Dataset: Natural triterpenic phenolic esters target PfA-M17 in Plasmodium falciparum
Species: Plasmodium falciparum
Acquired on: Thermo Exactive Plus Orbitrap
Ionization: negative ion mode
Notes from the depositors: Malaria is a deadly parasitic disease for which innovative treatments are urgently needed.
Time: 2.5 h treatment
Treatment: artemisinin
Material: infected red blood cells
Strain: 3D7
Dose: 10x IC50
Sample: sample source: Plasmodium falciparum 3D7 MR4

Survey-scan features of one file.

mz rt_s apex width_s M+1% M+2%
278.175 1126 1.0e7 5 18 -
399.322 1130 2.1e7 11 25 3
343.259 1130 8.1e6 7 19 -
300.181 1131 6.9e6 9 16 -
481.400 1132 1.4e7 5 30 5
298.274 1132 1.1e7 5 19 -
370.259 1132 7.1e6 6 21 -
425.338 1132 6.9e6 4 26 -
388.270 1132 5.4e6 6 24 -
442.316 1133 6.1e6 4 29 -
300.217 1133 1.0e7 6 18 -
397.306 1134 9.2e6 6 24 -
360.238 1134 5.9e6 7 20 -
458.311 1135 8.4e6 4 26 4
342.300 1135 5.3e6 6 22 -
316.212 1135 2.2e7 7 17 1
376.233 1136 7.8e6 5 20 -
315.228 1137 1.5e7 18 17 -
328.212 1137 1.9e7 6 18 1
268.191 1137 9.0e6 6 16 -
385.270 1137 5.5e6 7 22 -
302.197 1138 1.0e7 6 17 -
326.197 1139 1.2e7 6 19 -
284.222 1139 1.0e7 8 17 -
282.207 1140 1.2e7 13 18 -
359.254 1140 1.0e7 7 21 -
485.359 1141 7.4e6 4 28 4
553.385 1141 1.3e7 4 34 5
310.202 1142 1.1e8 6 19 1
341.244 1142 5.9e6 6 21 -
621.410 1142 6.7e6 4 35 7
312.290 1144 2.9e7 5 20 2
313.184 1146 7.1e6 19 7 -
354.228 1147 4.1e7 5 21 2
353.244 1147 9.7e6 7 20 -
300.217 1147 7.9e6 6 17 -
280.191 1148 2.5e7 7 16 -
326.233 1148 1.9e7 5 20 -
266.176 1149 5.9e6 10 18 -
316.212 1150 3.4e7 6 17 1
376.233 1150 9.4e6 5 19 -
284.186 1150 1.9e7 5 16 -
340.212 1150 1.8e7 8 19 2
254.176 1150 1.6e7 6 15 -
359.254 1150 1.5e7 7 20 2
416.021 1151 8.1e6 4 8 5
295.202 1151 6.4e6 8 18 -
286.202 1153 8.2e6 15 16 -
330.228 1153 6.3e6 6 17 -
369.238 1154 2.5e7 5 21 -
314.196 1154 2.0e7 5 17 2
593.379 1154 6.9e6 3 35 -
296.186 1155 1.6e8 5 18 1
346.222 1155 6.1e6 6 19 -
343.259 1155 1.4e8 5 20 2
312.290 1155 5.8e7 6 20 2
319.215 1155 9.5e6 3 14 32
374.307 1155 8.8e6 5 19 -
645.458 1155 5.5e6 3 36 -
357.239 1155 5.4e6 11 - -
297.217 1155 5.4e6 9 15 -
283.238 1156 5.5e6 4 18 -
353.243 1156 1.5e7 4 21 -
348.264 1156 1.5e7 4 20 -
312.181 1157 4.1e7 20 - -
310.202 1157 3.1e7 6 18 1
579.400 1157 2.2e7 3 35 6
268.191 1157 2.0e7 4 16 -
328.212 1157 1.9e7 5 19 -
342.300 1157 1.0e7 7 19 -
256.191 1158 1.6e7 8 15 -
593.416 1158 1.0e7 3 34 -
595.504 1158 1.0e7 4 42 7
318.183 1158 3.0e7 7 17 33
539.405 1158 1.2e7 4 27 5
424.306 1158 5.9e6 6 26 -
342.228 1159 1.5e8 5 20 2
282.207 1159 5.6e7 5 17 1
509.358 1159 1.0e7 6 30 6
370.259 1159 5.7e6 6 22 -
565.421 1159 5.5e6 4 35 -
595.395 1159 2.0e7 5 33 4
525.390 1160 2.3e7 4 33 5
597.411 1160 5.8e6 4 39 -
276.160 1161 5.8e6 4 18 -
326.233 1161 1.1e7 5 - -
320.207 1162 9.0e6 6 - -
342.245 1162 7.7e6 2 - -
360.238 1163 3.5e7 5 20 2
341.244 1164 6.4e7 4 20 2
281.223 1164 1.7e7 5 17 -
265.228 1164 1.2e7 4 16 -
453.369 1164 8.6e6 6 30 4
300.217 1164 1.1e7 7 16 -
380.243 1164 7.9e6 6 24 -
297.218 1165 7.4e6 6 18 -
326.305 1165 2.4e8 3 23 2
367.259 1167 2.6e8 5 22 3
388.323 1167 2.2e7 6 22 2
735.526 1167 1.4e7 4 48 9
653.618 1167 1.3e7 4 45 11
650.473 1167 8.6e6 6 38 4
387.326 1167 5.3e6 6 23 90
252.160 1168 1.1e7 4 16 -
395.290 1169 9.6e6 6 23 3
330.227 1169 5.9e6 17 18 -
677.484 1170 1.1e7 4 41 7
383.254 1170 1.1e7 6 20 -
324.218 1170 9.5e6 5 18 -
335.270 1170 5.7e6 5 21 -
299.233 1171 1.7e7 22 - -
309.218 1172 2.8e7 4 19 1
369.238 1172 2.6e7 5 22 8
326.234 1172 2.4e7 8 20 2
345.194 1172 1.2e7 6 17 30
608.427 1172 1.2e7 4 35 6
310.202 1172 8.7e6 6 18 -
394.259 1173 5.0e7 4 25 3
256.191 1173 1.6e7 5 15 -
298.202 1173 4.8e7 6 17 1
578.416 1173 1.6e7 4 34 5
334.238 1174 6.5e6 6 23 -
603.437 1174 8.2e6 4 37 7
268.191 1175 1.3e8 4 17 1
537.390 1175 9.7e6 3 31 5
275.186 1177 8.2e6 4 16 -
563.405 1177 7.7e6 4 34 -
551.405 1177 5.7e6 6 30 -
340.212 1178 9.0e6 7 20 13
337.285 1178 7.4e6 4 21 -
354.228 1178 1.2e8 5 21 2
280.191 1178 4.3e7 6 17 4
359.254 1178 1.7e7 8 19 2
330.183 1178 8.1e6 7 18 30
251.152 1178 6.8e6 5 14 -
282.207 1179 1.9e8 4 18 1
342.228 1179 1.7e8 4 20 2
328.212 1179 1.1e7 7 19 -
318.183 1179 1.0e7 6 16 33
621.519 1180 2.0e7 4 40 7
409.342 1180 1.1e7 5 27 4
609.519 1181 2.9e7 3 40 7
266.212 1181 1.6e7 5 17 -
326.306 1181 2.6e8 3 22 2
388.323 1182 3.0e7 5 21 3
653.619 1182 1.3e7 4 43 9
387.327 1182 7.3e6 5 - -
437.337 1182 1.6e7 5 28 -
381.275 1184 1.8e7 5 24 2
254.212 1184 1.1e7 4 16 -
475.363 1184 1.0e7 4 32 6
439.317 1186 9.6e6 6 26 3
394.306 1186 5.7e6 9 23 -
341.244 1186 1.7e7 5 19 2
385.270 1187 5.5e6 7 23 -
270.207 1189 1.1e7 8 16 -
352.249 1189 6.0e6 12 23 -
316.248 1190 8.5e6 6 19 -
394.259 1190 7.4e7 4 25 3
312.217 1190 4.2e7 8 19 1
344.243 1190 1.6e7 11 19 2
332.244 1190 9.3e6 5 20 34
370.214 1190 6.6e6 4 22 33
453.369 1192 1.0e7 6 29 4
565.421 1192 1.1e7 4 34 5
355.260 1192 6.1e6 10 20 -
360.238 1193 7.2e7 5 20 2
531.400 1193 1.0e7 4 29 4
483.379 1193 6.2e6 4 29 -
292.193 1193 1.0e7 5 13 5
461.359 1193 9.3e6 3 26 -
396.274 1193 5.9e6 8 23 -
582.447 1194 6.2e6 4 35 -
387.241 1194 5.8e6 6 22 31
411.285 1195 1.1e7 7 24 -
282.207 1196 7.6e7 5 18 1
277.180 1197 9.1e6 4 20 -
343.259 1198 2.0e7 5 20 2
383.254 1198 6.2e6 6 22 -
323.233 1198 5.4e6 5 20 -
332.244 1199 9.4e6 5 19 -
357.239 1200 1.3e7 5 18 -
263.212 1200 2.4e7 5 18 1
371.327 1202 6.8e6 5 24 -
427.280 1202 5.8e6 10 23 -
325.249 1203 1.0e8 5 20 2
265.228 1203 1.6e7 4 17 -
301.204 1203 5.5e6 4 19 34
328.212 1205 1.2e7 5 19 -
299.233 1205 2.1e7 6 18 -
335.210 1205 8.9e6 6 15 33
438.358 1205 7.8e6 6 27 4
324.218 1206 2.2e7 4 19 1
368.243 1206 8.8e6 5 22 -
284.222 1208 2.0e7 7 18 1
340.249 1209 3.0e7 6 20 2
425.301 1209 2.2e7 6 26 3
399.322 1209 7.3e6 11 25 -
351.264 1210 3.6e7 6 22 2
279.207 1212 8.5e6 7 17 -
318.184 1212 6.0e6 6 16 33
393.275 1212 5.8e6 6 23 -
342.228 1213 4.0e7 6 20 2
266.212 1215 1.1e7 5 16 -
343.259 1215 1.1e7 10 20 -
326.233 1216 2.0e8 5 20 2
369.275 1216 2.2e7 6 21 2
335.233 1216 5.3e6 5 21 -
359.254 1217 6.9e7 5 21 2
299.233 1217 2.6e7 5 17 1
389.257 1218 8.2e6 6 20 32
265.147 1219 5.3e7 4 13 5
397.270 1221 8.4e6 6 23 -
357.275 1222 2.5e7 5 20 2
413.301 1222 2.4e7 10 24 3
392.244 1222 7.7e6 4 24 -
346.259 1222 6.5e6 4 20 -
353.280 1222 6.4e6 10 21 -
399.285 1223 2.7e7 6 24 3
339.265 1224 7.5e6 5 23 -
423.322 1224 8.5e6 6 25 3
270.207 1225 4.2e7 5 16 1
438.358 1228 1.6e7 6 29 4
351.265 1228 7.9e6 6 22 -
354.264 1230 8.9e6 5 21 -
344.244 1230 7.2e6 6 19 3
425.302 1230 5.8e6 7 26 3
283.238 1232 5.6e6 7 18 -
357.275 1234 7.2e6 9 20 -
413.301 1238 1.8e7 6 25 3
430.280 1238 7.0e6 5 26 4
427.280 1238 5.3e6 6 24 10
483.343 1239 5.2e6 8 29 4
385.307 1241 3.7e7 5 23 2
412.270 1241 2.4e7 4 24 3
284.222 1241 5.7e6 6 17 -
441.332 1247 9.8e6 6 26 3
345.275 1248 4.9e7 5 20 2
296.222 1248 9.3e6 5 18 -
269.223 1248 5.5e6 7 18 -
421.307 1251 6.6e6 5 25 3
428.312 1252 2.7e7 5 23 3
428.348 1252 6.1e6 5 26 3
281.223 1253 9.0e6 6 17 -
371.291 1256 4.4e7 5 23 2
467.348 1256 7.3e6 7 27 4
433.308 1256 7.2e6 5 23 4
284.222 1259 5.6e7 5 18 1
293.179 1259 1.1e7 4 15 4
400.306 1260 7.9e6 5 - -
377.257 1260 1.3e7 5 23 32
401.301 1261 2.8e7 5 21 3
341.280 1261 6.3e6 6 21 -
354.264 1262 6.8e6 7 22 2
344.244 1264 9.7e6 6 19 -
283.238 1265 7.7e7 3 19 1
397.306 1267 2.2e7 6 24 3
345.256 1267 6.7e6 6 21 4
413.374 1269 1.6e7 5 26 3
415.317 1270 1.4e7 6 25 3
270.207 1272 6.4e6 5 16 -
400.306 1273 3.0e7 5 24 3
467.348 1276 1.1e7 5 28 4
632.171 1276 1.3e7 8 41 8
646.187 1276 1.1e7 8 41 9
674.181 1277 1.9e7 10 43 9
374.254 1280 7.2e6 6 24 -
272.223 1280 7.0e6 5 16 -
371.291 1280 6.8e6 5 21 2
413.374 1282 2.0e7 7 26 3
483.343 1283 6.8e6 7 29 5
415.317 1286 1.0e8 5 24 4
391.273 1286 2.8e7 6 22 32
355.296 1286 2.3e7 6 22 2
483.379 1291 5.4e6 6 29 4
427.389 1292 8.9e7 6 28 4
489.407 1292 1.4e7 6 26 4
255.232 1294 1.3e7 6 17 1
413.374 1299 2.2e7 5 27 3
284.223 1300 1.3e7 5 17 1
483.379 1300 6.7e6 5 29 4
413.302 1303 5.7e6 6 25 3
427.389 1315 8.7e7 6 29 4
489.407 1315 1.3e7 6 26 4
397.306 1316 9.9e6 6 26 3
400.306 1316 6.2e6 7 23 3
415.317 1316 2.4e7 5 24 3
355.296 1316 7.7e6 6 21 2
473.282 1325 1.0e7 6 31 5
283.264 1332 7.0e6 10 19 2
281.248 1332 6.9e6 8 19 2
345.275 1338 7.6e6 6 22 2
401.338 1340 9.9e6 7 25 3
341.317 1340 5.6e6 7 21 2
